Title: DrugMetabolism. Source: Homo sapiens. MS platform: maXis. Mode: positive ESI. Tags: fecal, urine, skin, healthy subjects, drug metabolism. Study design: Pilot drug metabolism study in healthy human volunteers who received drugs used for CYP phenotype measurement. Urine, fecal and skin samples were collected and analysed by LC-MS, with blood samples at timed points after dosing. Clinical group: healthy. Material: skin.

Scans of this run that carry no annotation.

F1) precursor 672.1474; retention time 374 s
strong (>30%): 81.025 99.075 108.082 117.088 137.104 166.126 175.131 195.148 195.801 447.297
medium (5-30%): 157.100 186.123 215.147 273.193 291.215 425.384 505.333 564.382

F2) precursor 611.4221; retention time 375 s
strong (>30%): 611.425
medium (5-30%): 117.086 423.361 425.386 609.464 609.505
weak (<5%): 87.040 207.104 214.154 231.191 233.170 337.101 345.319 424.371 592.455 595.474 603.607 608.468

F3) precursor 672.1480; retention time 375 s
strong (>30%): 108.082 117.087 166.124 175.130 233.173 411.356
medium (5-30%): 137.104 176.131 186.125 195.147 195.800 204.155 215.147 244.168 273.192 505.338 621.410 668.518

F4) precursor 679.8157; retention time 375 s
strong (>30%): 337.104 365.137
medium (5-30%): 215.146 228.817 338.107 366.136
weak (<5%): 108.082 157.115 233.183 247.832 248.158 447.312 466.804 496.338 496.827 583.376 676.520 677.468

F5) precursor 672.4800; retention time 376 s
strong (>30%): 108.080 117.086 175.133 195.149 204.150 273.194 411.366
medium (5-30%): 87.043 99.075 137.102 157.118 166.130 176.134 224.168 233.172 299.218 505.346 563.381

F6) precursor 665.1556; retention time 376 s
strong (>30%): 99.076 117.087 137.103 175.130 233.171 439.200 495.264 496.264 551.329 552.339 607.390 608.396 663.457
medium (5-30%): 87.038 115.071 157.119 195.151 663.510

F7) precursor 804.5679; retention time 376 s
strong (>30%): 99.075 117.086 175.131 186.123 215.144 233.171 244.167 273.186 302.206 447.298 561.363 563.378 621.414 679.466
medium (5-30%): 115.072 389.250 505.334 801.540

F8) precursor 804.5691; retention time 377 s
strong (>30%): 99.076 117.087 157.104 157.119 175.132 185.116 186.121 215.146 233.172 244.165 273.190 389.266 447.295 505.335 563.377 621.429 679.459 801.028

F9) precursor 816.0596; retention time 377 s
strong (>30%): 816.063
medium (5-30%): 117.087 233.174 813.599 814.550
weak (<5%): 108.082 115.074 175.130 206.138 302.205 387.260 389.253 652.586 679.463 737.498 813.074 813.545 814.089

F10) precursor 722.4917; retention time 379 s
strong (>30%): 551.328 607.391 663.452 664.457
medium (5-30%): 175.130 439.203 495.266 552.332 608.395 665.462 685.438
weak (<5%): 108.080 117.088 233.172 383.140 496.268 609.401 686.433

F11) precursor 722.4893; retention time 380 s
strong (>30%): 607.393 663.455 664.458
medium (5-30%): 117.087 383.141 439.206 495.265 551.330 552.329 608.394 665.463 685.438
weak (<5%): 175.129 327.075 440.212 496.268 609.396 686.437

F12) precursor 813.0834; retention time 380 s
strong (>30%): 157.105 186.124 215.140 233.172 302.209 331.205 389.253 505.337 563.375 621.422 652.592 679.464 737.499 811.532 813.081
medium (5-30%): 87.038 175.130 244.164

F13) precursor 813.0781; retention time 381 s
strong (>30%): 117.085 186.123 389.250 447.291 505.336 679.460 805.585 813.088
medium (5-30%): 87.038 157.099 215.145 244.165 273.185 445.281 563.383 663.453 795.561 804.565

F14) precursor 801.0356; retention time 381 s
strong (>30%): 117.086 175.130 186.124 215.146 233.174 244.165 273.186 447.294 505.338 801.040
medium (5-30%): 101.092 157.102 157.119 387.230 563.379 621.421 679.464 737.504

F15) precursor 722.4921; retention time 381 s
strong (>30%): 663.454 664.457
medium (5-30%): 439.205 495.265 551.329 552.333 607.393 608.396 665.459 685.437
weak (<5%): 117.085 175.133 233.174 327.080 383.139 496.268 609.400 686.440

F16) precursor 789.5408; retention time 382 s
strong (>30%): 99.076 108.082 117.088 124.084 137.103 166.125 175.131 204.151 233.174 663.453
medium (5-30%): 101.092 115.075 125.080 262.198 291.215 291.721 607.389 664.455

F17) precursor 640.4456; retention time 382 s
strong (>30%): 640.446
medium (5-30%): 243.174 337.105 620.538 637.954
weak (<5%): 132.070 133.090 173.153 215.146 325.200 327.204 329.252 359.249 372.145 424.378 636.461 637.469 638.467

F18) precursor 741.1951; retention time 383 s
strong (>30%): 299.060 429.090 503.108 504.114
medium (5-30%): 175.131 239.095 300.061 355.074 359.030 360.025 415.049 430.096 496.390 554.364 663.461 737.613 738.586 739.564

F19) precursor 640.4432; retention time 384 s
strong (>30%): 640.445
medium (5-30%): 325.196 337.103
weak (<5%): 135.111 214.150 215.057 309.259 321.183 359.772 365.141 423.375 435.401 445.327 606.909 636.943 637.452 637.532 638.477

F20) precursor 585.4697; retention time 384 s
strong (>30%): 585.470
medium (5-30%): 411.360 531.253 558.004 583.445
weak (<5%): 81.066 213.108 245.033 268.185 289.277 324.303 327.287 329.206 331.955 337.114 397.168 412.362 459.318

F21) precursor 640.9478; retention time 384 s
strong (>30%): 640.945
medium (5-30%): 214.159 325.205 337.103 637.528 637.965 638.475
weak (<5%): 173.151 174.135 217.107 272.702 326.210 409.193 618.899 621.424 637.459 638.557 639.306

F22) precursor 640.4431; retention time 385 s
strong (>30%): 640.444
medium (5-30%): 102.097 115.111 117.087 239.097 243.163 251.197 261.191 283.263 325.201 325.243 337.100 413.334 449.313 637.471 638.389 638.446 638.542

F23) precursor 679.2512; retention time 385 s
strong (>30%): 337.104 365.136
medium (5-30%): 267.177 338.110 366.139
weak (<5%): 81.027 117.088 235.161 344.902 367.140 380.249 438.282 496.332 554.873 621.424 660.652 663.452 677.513

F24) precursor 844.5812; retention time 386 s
strong (>30%): 844.582
medium (5-30%): 185.113 215.148 621.425 841.575 841.916 842.251 842.606
weak (<5%): 87.036 117.087 137.105 175.125 186.122 349.256 679.477 841.091 841.637 842.116

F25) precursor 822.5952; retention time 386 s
strong (>30%): 99.078 108.081 117.087 137.103 175.132 176.134 195.149 204.151 233.173 234.178 253.192 262.194 291.213 407.302
medium (5-30%): 101.095 115.072 157.121 541.400

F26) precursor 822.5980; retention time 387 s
strong (>30%): 117.086 175.131 204.153 233.175 291.216
medium (5-30%): 99.075 101.091 108.082 115.071 137.104 157.119 159.133 166.126 195.148 224.172 262.198 349.262 541.386

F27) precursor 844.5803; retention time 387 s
strong (>30%): 844.581
medium (5-30%): 841.606 841.907 842.109 842.593
weak (<5%): 99.077 117.095 186.125 233.173 235.163 302.207 447.279 621.418 679.463 737.515 795.543 841.097 842.235

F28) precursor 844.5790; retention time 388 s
strong (>30%): 844.581
medium (5-30%): 841.585 841.910 842.247 842.607
weak (<5%): 99.075 117.088 175.129 215.143 244.163 302.206 389.254 445.283 505.337 679.463 841.105 841.667 842.094

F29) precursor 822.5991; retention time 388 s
strong (>30%): 108.081 115.070 117.087 175.130 204.152 233.174 262.196 291.216
medium (5-30%): 99.077 101.091 137.103 157.121 159.135 166.128 195.148 291.721 320.236 425.314

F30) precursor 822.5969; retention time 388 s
strong (>30%): 108.082 117.087 137.103 175.131 204.152 233.174 262.196 291.216
medium (5-30%): 87.039 99.075 101.091 115.072 157.121 159.131 166.126 195.148 349.260 407.294

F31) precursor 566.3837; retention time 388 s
strong (>30%): 291.196
medium (5-30%): 121.062 137.056 138.052 249.187 292.200
weak (<5%): 120.040 135.079 163.073 179.066 250.186 276.195 290.157 293.203 299.311 310.320 409.776 563.339

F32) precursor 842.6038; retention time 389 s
strong (>30%): 87.039 117.089 166.131 175.132 186.121 233.172 244.161 273.184 389.251 447.293 525.355 563.393 621.424 737.497 795.554 839.663 841.092 842.600

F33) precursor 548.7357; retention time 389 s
strong (>30%): 108.083 117.087 118.091 137.105 175.130 298.347
medium (5-30%): 87.037 115.069 157.120 173.117 195.114 289.211 291.206 305.132 337.099 367.280 433.869 505.476

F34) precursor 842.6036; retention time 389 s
strong (>30%): 117.088 186.123 244.165 505.333 621.414 795.550 842.595
medium (5-30%): 157.099 157.120 175.130 215.142 389.253 447.291 563.370 679.455 833.580 839.651 839.906

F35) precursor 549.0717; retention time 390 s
strong (>30%): 79.057 99.075 101.093 108.081 117.088 166.127 175.130 233.175 251.137 367.271
medium (5-30%): 109.085 115.965 201.130 291.218 295.254 425.309 535.436 549.072

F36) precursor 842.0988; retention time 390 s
strong (>30%): 115.073 175.133 186.124 233.175 447.296 525.352 563.374 679.459 737.522 796.548 839.674 842.105
medium (5-30%): 87.038 117.085 351.062 505.335 621.416 622.465

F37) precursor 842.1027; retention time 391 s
strong (>30%): 215.146 447.295 839.633 842.102
medium (5-30%): 117.088 157.121 175.126 186.123 309.227 313.192 331.219 503.330 563.385 621.421 622.432 679.461 738.513 795.539

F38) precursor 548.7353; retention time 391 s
strong (>30%): 87.037 108.082 117.088 137.104 175.129 233.174 367.266
medium (5-30%): 115.072 195.133 204.153 234.176 253.194 262.202 280.265 298.351 337.103 483.348 516.509

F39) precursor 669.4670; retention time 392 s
strong (>30%): 669.466
medium (5-30%): 81.024 115.108 117.085 131.045 173.116 175.133 214.131 272.698 281.262 326.201 365.125 563.376 666.519 666.548 667.239 667.543 667.651

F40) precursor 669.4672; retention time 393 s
strong (>30%): 669.463
medium (5-30%): 365.133 667.541
weak (<5%): 117.088 160.146 166.126 233.159 233.177 233.224 325.204 353.157 500.161 649.802 658.482 666.539 667.449 667.491 667.879

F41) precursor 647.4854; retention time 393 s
strong (>30%): 337.105
medium (5-30%): 115.110 117.086 173.151 175.134 338.104 644.519 645.525
weak (<5%): 148.107 169.121 177.107 195.138 204.156 352.952 358.097 582.435 645.443 645.483

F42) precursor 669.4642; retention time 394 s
strong (>30%): 669.467
medium (5-30%): 108.081 117.085 176.796 271.205 325.196 365.134 372.246 597.393 661.078 666.375 667.341 667.497 667.556
weak (<5%): 101.089 149.058 366.126 648.519

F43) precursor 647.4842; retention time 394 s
strong (>30%): 337.105
medium (5-30%): 115.108 173.150 175.129 233.177 338.116 644.519 645.525
weak (<5%): 101.091 138.122 174.145 211.120 239.174 483.266 562.236 585.540 643.506 644.579

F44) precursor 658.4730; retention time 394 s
strong (>30%): 81.026 173.152 185.133 214.150 243.176
medium (5-30%): 115.107 117.087 174.159 175.136 233.174 272.196 272.698 289.238 330.247 429.297 551.328 655.529 656.518

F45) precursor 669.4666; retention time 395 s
strong (>30%): 669.468
medium (5-30%): 195.802 272.196 354.158 365.125 667.551
weak (<5%): 81.030 117.084 157.100 177.111 249.104 251.041 274.150 284.109 325.197 423.348 447.292 575.706

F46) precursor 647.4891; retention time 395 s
strong (>30%): 337.105
medium (5-30%): 117.086 173.151 175.134 338.110 644.522 645.516
weak (<5%): 87.049 99.112 101.070 115.111 137.054 138.056 275.979 337.054 347.146 643.513 645.435

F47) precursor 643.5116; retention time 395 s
strong (>30%): 643.511
medium (5-30%): 99.040 115.108 116.112 117.091 173.152 175.129 220.181 221.142 233.177 245.090 283.245 315.184 333.202 338.104 367.194 640.563 641.472

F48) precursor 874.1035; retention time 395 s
strong (>30%): 872.595 874.101
medium (5-30%): 117.090 185.117 186.123 206.135 233.177 239.094 262.188 273.157 273.700 511.329 590.352 870.113 871.128 871.618 871.820 872.117

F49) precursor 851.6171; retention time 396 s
strong (>30%): 108.083 117.087 175.131 204.151 233.174
medium (5-30%): 99.079 101.093 115.069 137.108 176.135 234.181 262.194 291.727 367.274 425.316 438.288 465.336 847.639

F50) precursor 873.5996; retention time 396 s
strong (>30%): 873.596
medium (5-30%): 87.039 175.130 217.104 233.177 389.252 505.333 737.495 870.669 871.134 871.629
weak (<5%): 117.087 186.120 197.112 215.135 273.187 558.651 869.423

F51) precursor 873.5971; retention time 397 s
strong (>30%): 873.601
medium (5-30%): 447.289 870.651 871.116 871.632
weak (<5%): 117.089 175.125 186.125 273.187 330.215 337.101 389.246 505.339 563.376 621.410 870.110 871.439 871.475

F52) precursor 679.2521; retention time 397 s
strong (>30%): 337.105 365.136
medium (5-30%): 338.108 366.137
weak (<5%): 108.081 117.087 128.149 175.131 186.125 187.111 213.114 233.173 349.257 367.147 664.460 676.482 677.510 677.596

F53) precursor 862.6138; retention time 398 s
strong (>30%): 99.076 175.130 186.122 215.144 244.168 273.185 302.206 331.229 505.337 679.461 858.564 859.075 859.585
medium (5-30%): 117.088 157.118 302.710 621.419 738.504

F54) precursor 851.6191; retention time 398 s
strong (>30%): 99.076 117.088 137.102 157.118 175.131 233.173 262.195 291.215
medium (5-30%): 87.037 101.090 108.079 115.071 166.124 195.148 204.153 224.167 367.279 483.353

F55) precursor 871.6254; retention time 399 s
strong (>30%): 115.069 175.132 186.122 273.188 273.694 447.299 563.377 679.463 737.506 869.676 870.120 871.622
medium (5-30%): 159.135 215.147 329.202 415.807 561.359 824.923

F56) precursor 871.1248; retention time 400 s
strong (>30%): 99.075 175.131 215.144 273.190 447.294 505.339 679.453 737.494 871.120
medium (5-30%): 87.037 101.092 115.070 158.125 186.124 233.170 360.257 389.272 621.418

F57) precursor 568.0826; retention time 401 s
strong (>30%): 108.080 117.087 137.105 175.131 233.174 411.360 485.384
medium (5-30%): 99.076 115.071 155.067 157.125 166.125 195.147 204.150 299.310 412.370 427.234 565.560

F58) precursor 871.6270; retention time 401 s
strong (>30%): 186.123 679.462 871.629
medium (5-30%): 157.100 175.131 215.139 244.164 389.253 505.327 563.365 621.422 680.471 737.498 738.509 795.561 854.589 863.138 863.618

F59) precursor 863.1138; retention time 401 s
strong (>30%): 101.092 157.120 175.130 186.123 215.145 233.175 244.164 273.187 302.206 331.226 447.297 563.376 621.417 679.463 737.504 795.547 859.075 859.581

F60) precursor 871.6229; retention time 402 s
strong (>30%): 186.122 505.336 737.501 871.631
medium (5-30%): 87.039 157.101 215.143 233.176 244.164 255.151 331.212 331.234 389.257 447.290 563.386 621.424 679.454 868.652

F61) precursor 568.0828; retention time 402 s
strong (>30%): 108.082 117.088 175.135 411.367 485.384 486.384
medium (5-30%): 87.039 101.091 166.122 233.171 265.284 282.284 291.216 337.123 367.266 425.312 565.318 566.565

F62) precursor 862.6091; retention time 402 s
strong (>30%): 101.092 117.087 175.132 186.121 215.144 233.173 244.166 273.187 302.208 331.227 389.252 447.294 563.378 621.419 679.454 737.504 859.081 859.581

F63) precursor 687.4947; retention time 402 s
strong (>30%): 87.040 99.076 108.081 117.087 137.103 157.119 233.173 291.216
medium (5-30%): 81.027 115.108 166.124 173.149 175.130 195.147 215.167 231.194 679.460 685.440

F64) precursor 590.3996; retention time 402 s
strong (>30%): 590.400
medium (5-30%): 99.073 137.101 156.076 175.090 186.126 193.771 195.142 203.095 217.096 231.153 259.847 288.180 290.151 305.859 311.025 588.313 588.493

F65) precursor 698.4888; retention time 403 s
strong (>30%): 175.133 698.487
medium (5-30%): 99.078 133.077 186.125 267.185 302.213 302.720 325.220 331.225 380.750 409.769 438.282 447.295 467.305 553.363 554.877 690.464

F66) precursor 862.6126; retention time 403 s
strong (>30%): 99.076 117.087 157.119 175.131 215.145 233.173 244.165 273.187 302.206 302.710 389.255 447.293 505.339 563.377 621.417 679.458 737.499 795.542

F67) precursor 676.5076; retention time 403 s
strong (>30%): 337.105 365.135
medium (5-30%): 115.107 117.086 175.132 338.106 366.137
weak (<5%): 136.095 173.153 176.134 253.146 267.990 289.238 333.216 336.979 337.053 367.149 607.424

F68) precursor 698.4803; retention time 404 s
strong (>30%): 698.487
medium (5-30%): 99.076 159.143 247.826 248.163 248.843 272.194 273.181 331.735 344.893 351.218 380.236 409.288 410.269 438.293 438.785 467.809 525.355

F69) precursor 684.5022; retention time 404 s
strong (>30%): 115.073 115.108 117.087 137.104 173.153 175.132 233.173 337.108 365.140
medium (5-30%): 101.090 108.086 118.089 157.117 185.133 291.216 309.228 366.144 681.578

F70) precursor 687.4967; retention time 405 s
strong (>30%): 108.081 115.070 117.087 166.125 173.150 175.131 214.151 233.173
medium (5-30%): 87.038 99.075 101.089 137.104 157.121 185.133 224.166 243.176 273.216 685.432

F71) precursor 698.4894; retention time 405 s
strong (>30%): 438.290 698.488
medium (5-30%): 117.087 118.088 248.171 267.178 273.179 302.210 313.197 380.745 389.246 438.790 467.303 496.327 506.340 554.859 621.415 696.509

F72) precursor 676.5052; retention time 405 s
strong (>30%): 337.105 365.137
medium (5-30%): 115.109 173.151 338.110 366.145
weak (<5%): 101.092 117.088 175.131 176.995 231.205 233.196 255.269 291.217 293.189 367.143 373.211 603.526

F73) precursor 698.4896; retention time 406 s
strong (>30%): 698.485
medium (5-30%): 81.024 99.077 175.131 244.168 247.830 267.180 273.188 306.209 389.253 409.264 409.766 438.296 467.307 467.812 695.511 696.007 696.497

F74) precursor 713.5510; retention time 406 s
strong (>30%): 711.576 713.556
medium (5-30%): 87.037 427.309 525.847 622.413 709.634 710.478
weak (<5%): 108.084 157.119 159.135 176.074 253.902 295.151 302.207 367.142 448.320 678.473
